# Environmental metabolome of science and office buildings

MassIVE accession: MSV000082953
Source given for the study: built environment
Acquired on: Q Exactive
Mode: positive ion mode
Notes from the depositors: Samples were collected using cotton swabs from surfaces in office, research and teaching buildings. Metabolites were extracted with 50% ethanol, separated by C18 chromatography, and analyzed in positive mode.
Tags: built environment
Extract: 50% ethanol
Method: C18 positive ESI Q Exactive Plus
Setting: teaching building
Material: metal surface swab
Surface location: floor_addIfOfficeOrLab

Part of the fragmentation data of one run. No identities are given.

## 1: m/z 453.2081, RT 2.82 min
vs, over 60% at m/z 453.2088.
w, up to 5% at m/z 394.2128 / 435.2194 / 436.2235.

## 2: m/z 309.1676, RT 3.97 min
vs, over 60% at m/z 309.1668.
m, 5 to 25% at m/z 99.0440 / 291.1952.
w, up to 5% at m/z 71.0491 / 81.0698 / 85.0646 / 93.0698 / 95.0854 / 107.0853 / 109.0646 / 109.1011 / 121.1010 / 123.0802 / 125.0958 / 127.0754 / 135.0804 / 137.0962 / 145.1009 / 163.1114 / 265.1769 / 273.1847 / 291.1594.

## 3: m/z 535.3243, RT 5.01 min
vs, over 60% at m/z 535.3320.
m, 5 to 25% at m/z 125.0961 / 335.1816 / 393.2278 / 419.2439 / 477.2884.
w, up to 5% at m/z 59.0494 / 83.0491 / 99.0442 / 107.0853 / 123.0416 / 137.0597 / 143.1063 / 167.0703 / 184.0735 / 227.1266 / 251.1255 / 291.1569 / 309.1687 / 333.2038 / 379.2096 / 517.3250.

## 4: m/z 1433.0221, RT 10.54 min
vs, over 60% at m/z 1432.0221 / 1433.0229.

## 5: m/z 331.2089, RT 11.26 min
vs, over 60% at m/z 331.2086.
w, up to 5% at m/z 71.0554 / 91.0543 / 119.0853 / 124.0869 / 149.0595 / 165.1137 / 207.1225 / 240.2671.

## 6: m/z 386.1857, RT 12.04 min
vs, over 60% at m/z 358.1909.
m, 5 to 25% at m/z 359.1941 / 386.1839.
w, up to 5% at m/z 90.9765.

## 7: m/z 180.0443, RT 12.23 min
vs, over 60% at m/z 56.9650 / 116.9718 / 139.9878.
s, 25 to 60% at m/z 97.9913 / 111.9683 / 113.9636 / 116.0018.
m, 5 to 25% at m/z 72.9371 / 98.9611 / 129.9789 / 131.9742 / 139.0177 / 139.9641 / 148.9615 / 152.9947 / 154.9901 / 157.9737.
w, up to 5% at m/z 56.9424 / 70.9417 / 147.0439 / 155.9747 / 171.9778.

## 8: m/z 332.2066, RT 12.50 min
vs, over 60% at m/z 149.0596.
m, 5 to 25% at m/z 105.0332 / 150.0633 / 228.8736 / 246.8836 / 253.8807 / 254.8877 / 264.8719 / 267.8745 / 268.8685 / 281.8731 / 282.8829 / 285.8842 / 286.8803 / 308.8993 / 309.8683.
w, up to 5% at m/z 113.0597 / 219.8745 / 236.8779 / 244.8895 / 266.8738 / 284.8851.
